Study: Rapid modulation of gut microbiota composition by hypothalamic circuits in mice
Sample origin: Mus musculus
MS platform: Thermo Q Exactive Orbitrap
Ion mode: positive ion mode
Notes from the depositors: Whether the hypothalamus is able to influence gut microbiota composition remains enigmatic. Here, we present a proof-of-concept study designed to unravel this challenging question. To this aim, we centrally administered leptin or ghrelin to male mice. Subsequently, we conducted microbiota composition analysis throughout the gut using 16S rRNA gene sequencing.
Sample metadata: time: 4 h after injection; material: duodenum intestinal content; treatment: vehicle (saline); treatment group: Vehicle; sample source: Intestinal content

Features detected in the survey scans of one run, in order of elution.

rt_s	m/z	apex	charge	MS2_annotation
13	81.0448	1.4e7	-	C4H5N2+
22	84.0638	2.7e6	-
26	95.0604	7.0e6	1	C5H7N2+
26	132.1019	2.9e6	-
26	90.0550	2.1e6	-
39	81.0448	1.4e7	-	C4H5N2+
55	353.2686	1.8e6	-	C21H37O4+
59	378.1911	5.0e6	-	C20H28NO6+
59	324.2897	2.0e6	-	NAE 18:2, C20H37NO2 [M+H]+
62	83.0604	1.0e8	1
62	74.0601	5.4e6	-
69	152.1070	1.1e7	-	C9H14NO+
69	130.0863	2.2e6	1	C6H12NO2+
75	595.3488	1.5e7	1
79	275.1421	2.3e7	-	C12H23N2O3S+
79	261.1266	9.7e6	1	C11H21N2O3S+
85	81.0448	1.5e7	-	C4H5N2+
85	95.0604	7.1e6	-	C5H7N2+
85	195.1227	3.7e6	-
85	151.0614	2.2e6	-	C6H7N4O+
85	140.1069	2.2e6	-	C8H14NO+
89	233.0954	1.9e7	-	C9H17N2O3S+
89	259.1110	1.3e7	-	C11H19N2O3S+
89	342.2383	5.4e6	1
89	332.1635	3.0e6	-
89	160.0968	2.7e6	-
89	226.1436	2.0e6	-
89	372.2488	2.0e6	-
89	356.2536	1.9e6	-
92	123.0553	1.0e9	1
92	219.0797	1.1e8	-	C8H15N2O3S+
92	124.0523	8.1e6	-
92	344.2613	7.7e6	1
92	426.3208	3.2e6	-
92	164.0818	2.5e6	-
92	372.2927	2.5e6	-
92	328.2226	1.9e6	1
95	205.0641	6.6e6	1	C7H13N2O3S+
95	95.0604	6.5e6	-	C5H7N2+
95	314.2071	3.2e6	-
98	263.1058	4.1e6	-	C10H19N2O4S+
102	220.1178	1.1e7	-	pantothenic acid, C9H17NO5 [M+H]+
105	83.0604	6.8e7	-
105	153.0657	7.0e6	-	C7H9N2O2+
105	340.0845	3.3e6	1	C15H18NO6S+
105	357.1110	2.4e6	1
108	177.0658	5.7e6	1
108	486.2377	3.6e6	1
115	203.1026	6.3e6	-
115	330.2020	3.5e6	1
115	90.0549	2.0e6	1
115	204.1054	1.9e6	1
118	300.1916	4.0e6	1
118	314.2071	2.3e6	-
118	286.1759	2.0e6	-	C13H24N3O4+
118	533.3253	1.9e6	1
121	183.0764	4.7e6	1	C8H11N2O3+
121	429.2704	2.5e6	1
124	249.0901	4.6e6	1	C9H17N2O4S+
128	534.2590	3.6e6	1	C22H40N5O8S+
131	291.1006	2.0e6	-
134	474.2378	1.9e6	1
138	456.2812	2.3e6	1
141	231.1338	2.3e6	1
148	86.0600	3.8e6	1
148	399.2597	2.3e6	1
151	83.0604	7.2e7	-
151	362.2029	2.3e6	1
154	345.1765	1.0e7	1
154	95.0603	6.5e6	-	C5H7N2+
157	170.0810	4.3e6	1	C8H12NO3+
157	132.1019	2.5e6	-	C6H14NO2+
157	403.2182	2.2e6	1
161	224.0834	1.9e6	1	C12H15ClNO+
164	150.0583	6.5e6	-
164	515.3145	4.7e6	1
167	81.0448	1.5e7	-
171	217.1181	3.3e6	1	2,5-Bis(acetylamino)pentanoic acid, C9H16N2O4 [M+H]+
174	162.0582	1.4e8	1	C6H12NO2S+
174	330.2018	5.0e6	1
174	290.1164	2.1e6	-
177	500.2485	5.4e6	1	C24H38NO10+
177	114.0662	2.9e6	-
180	156.0768	5.7e7	1	C6H10N3O2+
180	326.3776	2.0e6	-
187	304.2996	3.0e8	1	C21H38N [M]+
187	83.0603	8.5e7	-
187	332.3307	8.3e7	1	C23H42N [M]+
196	61.0399	2.3e8	1
196	81.0447	1.3e7	-
200	61.0399	4.3e8	1
200	121.0720	5.8e7	-
200	102.0662	5.1e7	1
200	284.3307	6.2e6	-	C19H42N+
200	238.0990	6.1e6	1	Ketamine, C13H16ClNO [M+H]+
200	95.0603	5.9e6	-	C5H7N2+
200	62.0368	3.9e6	-
203	531.3096	1.3e7	1	C26H47N2O7S+
203	342.3361	6.4e6	1
203	368.3518	3.8e6	1
203	144.9821	2.7e6	-
203	228.2684	1.8e6	-
206	214.2528	5.3e6	-
209	162.0582	3.0e6	-	C6H12NO2S+
209	515.3146	2.2e6	1
213	139.0502	1.9e6	1
219	83.0603	6.3e7	-
219	95.0603	6.3e6	-	C5H7N2+
219	353.0831	1.9e6	1
223	148.0426	2.1e7	1
223	130.1590	5.5e6	1
223	152.0497	2.2e6	-
232	83.0603	5.9e7	-
232	238.0991	2.1e6	1	Ketamine, C13H16ClNO [M+H]+
242	517.3305	1.5e7	1
242	190.1589	4.9e6	1	C13H20N+
242	500.3036	3.6e6	1
245	81.0448	1.1e7	-	C4H5N2+
255	531.3097	1.1e7	1	C26H47N2O7S+
255	178.1337	2.3e6	-
258	83.0603	7.5e7	-
265	268.1037	7.7e7	1	Adenosine, C10H13N5O4 [M+H]+
265	139.0501	4.1e7	1	Urocanic acid, C6H6N2O2 [M+H]+
265	95.0603	6.6e6	-	C5H7N2+
265	136.0618	6.2e6	1	C5H6N5+
268	404.1420	1.9e6	-
271	81.0448	1.5e7	-	C4H5N2+
271	137.0396	3.8e6	-
271	178.0722	2.5e6	-	C7H8N5O+
275	137.0458	5.0e8	1
275	273.0839	3.2e7	1	C10H9N8O2+
275	138.0428	7.4e6	1
275	344.3154	7.2e6	1	C20H42NO3+
275	130.1590	1.9e6	1
291	81.0448	1.4e7	-
291	189.0869	6.2e6	1
291	114.0662	3.2e6	-
291	144.9821	2.5e6	1
297	148.0426	1.0e7	-	C5H10NO2S+
297	226.1436	4.3e6	1	C12H20NO3+
297	206.0845	1.9e6	1	C8H16NO3S+
297	180.1018	1.9e6	1	C10H14NO2+
301	377.1452	7.6e6	1	C17H21N4O6+
304	454.3888	2.5e7	1	C27H52NO4+
304	448.3418	1.3e7	1	CAR 20:4, C27H45NO4 [M+H]+
304	456.4055	3.5e6	1
307	452.3731	9.6e6	1	C27H50NO4+
310	426.3576	5.3e7	1	C25H48NO4+
310	428.3732	4.0e7	1
310	153.0407	3.0e7	1	C5H5N4O2+
310	194.0672	4.4e6	1
310	414.3573	3.4e6	1	CAR 17:0, C24H47NO4 [M+H]+
314	400.3419	1.3e8	1	C23H46NO4+
314	83.0603	9.4e7	-
314	424.3418	7.2e7	1	C25H46NO4+
314	398.3263	1.6e7	1	CAR 16:1, C23H43NO4 [M+H]+
314	422.3260	8.0e6	1	C25H44NO4+
314	95.0603	6.7e6	-	C5H7N2+
317	372.3106	2.8e7	1	CAR 14:0, C21H41NO4 [M+H]+
317	382.2948	1.6e7	1	C22H40NO4+
317	370.2949	1.5e7	1	CAR 14:1, C21H39NO4 [M+H]+
317	386.3261	1.4e7	1	CAR 15:0, C22H43NO4 [M+H]+
317	396.3106	1.0e7	1	C23H42NO4+
317	470.3471	2.8e6	1	CAR 19:2;O2, C26H47NO6 [M+H]+
317	394.2949	2.8e6	-	C23H40NO4+
317	144.9821	1.9e6	-
320	368.2792	6.6e6	1	CAR 14:2, C21H37NO4 [M+H]+
324	344.2792	1.2e7	1
324	148.0426	5.7e6	-
324	132.1019	5.0e6	1	C6H14NO2+
324	342.2636	3.1e6	1	C19H36NO4+
333	182.1539	6.1e6	1	C11H20NO+
333	316.2479	3.0e6	1	CAR 10:0, C17H33NO4 [M+H]+
337	146.1176	7.2e7	1
337	150.0913	1.9e6	1
343	102.1277	2.9e6	1
347	386.2897	1.8e6	1	C21H40NO5+
350	533.3256	2.6e7	1
350	81.0448	1.4e7	-	C4H5N2+
350	95.0603	6.7e6	-	C5H7N2+
353	113.1073	3.6e6	-
363	83.0604	9.0e7	-
363	531.3100	1.5e7	1
363	514.2830	2.6e6	1
366	506.2781	3.9e6	-
369	300.2894	8.6e6	1
376	130.0863	1.2e7	1	C6H12NO2+
376	456.3316	2.3e6	1	CAR 18:2;O2, C25H45NO6 [M+H]+
376	430.3160	1.9e6	1	CAR 16:1;O2, C23H43NO6 [M+H]+
379	83.0604	1.1e8	1
379	144.9821	2.3e6	1
379	132.1019	2.2e6	-	C6H14NO2+
382	122.0964	7.4e6	1	C8H12N+
382	480.2773	2.5e6	1
386	302.3049	1.8e6	1
389	83.0603	1.3e8	1
389	260.1854	1.1e7	-
389	84.0807	3.5e6	-
389	748.5269	2.5e6	1
389	776.5582	1.9e6	1
